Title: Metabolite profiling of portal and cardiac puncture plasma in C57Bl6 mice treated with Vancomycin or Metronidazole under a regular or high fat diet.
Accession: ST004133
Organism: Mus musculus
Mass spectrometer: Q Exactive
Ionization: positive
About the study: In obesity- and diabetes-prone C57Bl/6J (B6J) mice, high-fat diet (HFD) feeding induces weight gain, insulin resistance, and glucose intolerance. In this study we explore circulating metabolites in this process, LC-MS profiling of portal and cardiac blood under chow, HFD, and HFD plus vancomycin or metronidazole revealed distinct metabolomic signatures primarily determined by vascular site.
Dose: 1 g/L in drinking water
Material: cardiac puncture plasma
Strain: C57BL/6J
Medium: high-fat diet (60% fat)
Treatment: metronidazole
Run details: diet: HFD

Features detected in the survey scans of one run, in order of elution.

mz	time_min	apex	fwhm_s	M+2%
499.288	3.93	2.8e5	13	-
212.090	3.93	2.7e5	13	-
184.984	3.96	2.5e5	54	-
498.285	3.97	1.0e6	13	-
755.553	3.98	3.6e5	12	-
480.275	3.98	8.7e5	12	-
738.527	3.99	1.7e5	10	-
139.049	4.00	1.8e6	10	-
146.059	4.00	5.7e5	9	-
267.178	4.02	4.9e5	13	-
284.204	4.02	2.1e5	13	-
121.039	4.05	7.1e5	10	-
136.061	4.06	1.7e5	11	-
278.103	4.08	2.0e5	8	-
214.105	4.08	1.7e5	10	-
178.052	4.08	2.8e5	6	-
190.106	4.08	1.2e6	10	-
130.049	4.08	1.2e6	10	-
231.071	4.08	4.4e5	10	-
202.106	4.08	4.1e5	8	-
115.045	4.08	3.0e5	1	-
369.349	4.08	3.0e5	2	-
116.046	4.08	2.9e5	1	-
107.052	4.08	2.9e5	11	-
187.095	4.08	2.6e5	10	-
147.050	4.08	2.4e5	13	-
223.116	4.08	2.3e5	9	-
205.106	4.08	2.3e5	7	-
169.085	4.08	1.8e5	11	-
194.047	4.09	1.3e6	8	5
146.055	4.09	3.5e5	10	-
188.066	4.09	3.4e5	11	-
679.121	4.09	3.0e5	6	-
671.173	4.09	2.0e5	7	-
188.091	4.09	2.0e5	8	-
115.045	4.09	3.9e5	1	-
670.178	4.09	2.3e5	9	-
133.054	4.10	6.6e5	2	-
189.061	4.10	4.7e5	14	-
128.045	4.10	3.6e5	7	-
173.080	4.10	2.2e5	6	-
203.076	4.10	3.5e5	8	-
135.064	4.11	8.4e5	3	-
191.090	4.11	2.0e5	7	-
133.055	4.11	7.7e5	2	-
188.073	4.11	6.0e5	11	-
228.194	4.11	2.3e5	12	-
73.039	4.12	5.3e5	8	-
115.045	4.12	4.8e5	2	-
133.052	4.12	3.4e5	4	-
175.070	4.12	3.0e5	11	-
183.075	4.12	2.5e5	7	-
104.045	4.12	2.5e5	11	-
717.158	4.12	2.1e5	5	-
133.051	4.12	1.8e5	4	-
480.789	4.12	2.0e6	7	99
172.096	4.12	3.1e5	11	-
147.075	4.12	2.9e5	8	-
498.761	4.12	2.5e5	7	-
134.066	4.12	2.2e5	7	-
342.246	4.12	2.2e5	9	-
177.075	4.12	2.1e5	8	-
478.792	4.12	7.9e5	7	-
616.171	4.12	6.4e5	10	-
669.174	4.12	5.8e5	7	-
474.840	4.12	3.2e5	10	-
225.158	4.12	2.8e5	6	-
697.205	4.12	2.4e5	8	-
232.189	4.12	2.2e5	6	-
664.156	4.12	1.8e5	5	-
74.096	4.13	9.8e5	33	-
214.179	4.13	3.9e5	8	-
499.368	4.13	2.2e5	12	-
155.042	4.13	1.3e6	7	-
134.057	4.13	9.3e5	7	-
360.066	4.13	2.2e5	6	-
265.112	4.14	7.3e5	5	-
117.054	4.14	3.5e5	7	-
178.118	4.14	8.1e5	6	-
123.080	4.15	1.7e5	11	-
667.134	4.15	3.0e5	7	-
98.023	4.15	1.8e5	8	-
748.222	4.15	1.7e5	4	-
116.046	4.16	6.0e5	6	-
484.785	4.16	6.7e5	7	-
72.044	4.16	3.6e5	7	-
162.054	4.17	4.8e5	10	-
470.347	4.17	3.4e5	6	-
510.202	4.17	1.7e5	4	-
496.763	4.17	2.3e5	7	-
176.091	4.17	1.7e5	7	-
267.057	4.18	2.7e6	7	-
74.096	4.18	1.0e6	2	-
194.065	4.18	9.8e5	11	-
503.865	4.18	5.0e5	9	-
441.326	4.18	3.8e5	10	-
130.158	4.18	1.0e6	9	-
501.051	4.18	6.4e5	30	-
283.173	4.18	2.6e5	64	-
219.075	4.19	2.9e5	17	-
247.116	4.19	2.4e5	9	-
85.039	4.19	2.4e5	10	-
246.150	4.19	1.7e5	6	-
444.054	4.19	1.1e6	45	-
717.054	4.19	9.0e5	45	-
287.108	4.19	7.7e5	8	-
497.057	4.19	6.5e5	31	-
158.080	4.19	5.9e5	7	-
282.152	4.19	5.2e5	10	-
164.037	4.19	3.4e5	11	-
218.064	4.19	3.2e5	9	-
707.069	4.19	2.5e5	31	-
211.037	4.19	2.2e5	9	-
195.085	4.19	1.9e5	7	-
177.038	4.20	7.6e5	8	-
310.183	4.20	3.5e5	9	-
478.835	4.20	8.0e5	11	-
505.863	4.20	3.6e5	10	-
499.054	4.21	7.7e5	36	-
95.012	4.21	2.4e5	9	-
159.028	4.21	1.5e6	10	-
130.158	4.21	1.1e6	2	-
204.085	4.21	8.2e5	15	-
144.065	4.21	4.2e5	11	-
167.069	4.21	2.7e5	9	-
369.349	4.21	2.5e5	6	-
389.053	4.21	1.9e5	30	-
170.969	4.21	1.8e5	14	-
184.059	4.23	8.3e5	16	-
142.021	4.23	3.8e5	8	-
503.048	4.23	3.0e5	28	-
113.023	4.23	2.1e5	10	-
130.158	4.24	1.1e6	3	-
495.060	4.24	2.1e5	37	-
314.089	4.24	1.7e5	8	-
209.054	4.25	2.6e6	11	-
202.070	4.25	7.1e5	12	-
248.093	4.25	3.5e5	11	-
133.085	4.25	3.0e5	12	-
395.045	4.25	2.4e5	30	-
227.065	4.25	1.8e5	9	-
179.044	4.25	7.0e5	10	-
271.090	4.25	3.9e5	10	-
216.122	4.25	3.1e5	11	-
298.094	4.25	2.3e5	7	-
216.085	4.25	1.1e6	14	-
138.054	4.25	4.0e5	2	-
264.088	4.25	2.7e5	10	-
198.075	4.25	2.2e5	10	-
155.044	4.26	1.0e6	9	-
217.103	4.26	7.0e5	9	-
212.148	4.26	4.9e5	11	-
374.090	4.26	3.5e5	7	-
138.054	4.27	6.1e5	1	-
74.096	4.28	1.0e6	5	-
166.049	4.29	3.1e5	10	-
719.051	4.29	3.7e5	45	-
138.054	4.29	8.5e5	1	-
285.045	4.29	5.7e5	32	-
168.065	4.30	2.7e5	10	-
186.075	4.30	7.7e5	10	-
138.054	4.31	9.8e5	6	-
153.065	4.33	2.3e6	6	-
713.060	4.33	2.0e6	45	-
338.047	4.33	1.8e6	49	-
711.063	4.33	1.7e6	45	-
446.051	4.33	1.1e6	45	-
336.050	4.33	9.3e5	49	-
154.060	4.33	8.9e5	10	-
286.074	4.33	8.4e5	8	-
709.066	4.33	8.3e5	45	-
173.066	4.33	8.2e5	2	-
448.048	4.33	6.9e5	45	-
342.042	4.33	6.2e5	31	-
177.042	4.33	5.8e5	30	-
391.050	4.33	4.5e5	45	-
442.057	4.33	4.3e5	41	-
393.047	4.33	4.3e5	42	-
286.101	4.33	4.3e5	11	-
283.048	4.33	3.8e5	31	-
450.045	4.33	3.0e5	44	-
553.055	4.33	1.9e5	21	-
131.533	4.34	2.0e5	4	-
104.070	4.35	2.0e5	5	-
554.053	4.35	1.7e5	21	-
118.086	4.35	6.2e5	5	-
714.058	4.35	2.2e5	29	-
552.057	4.36	2.4e5	26	-
334.073	4.36	1.7e5	6	-
715.057	4.36	1.5e6	45	-
340.044	4.36	1.4e6	32	-
179.039	4.37	5.6e5	31	-
287.042	4.37	3.9e5	33	-
712.061	4.37	1.9e5	30	-
285.080	4.37	4.1e5	10	-
463.340	4.37	3.5e5	9	-
181.036	4.37	1.9e5	30	-
492.361	4.38	3.1e5	8	-
434.319	4.38	2.5e5	10	-
153.040	4.39	7.7e5	9	-
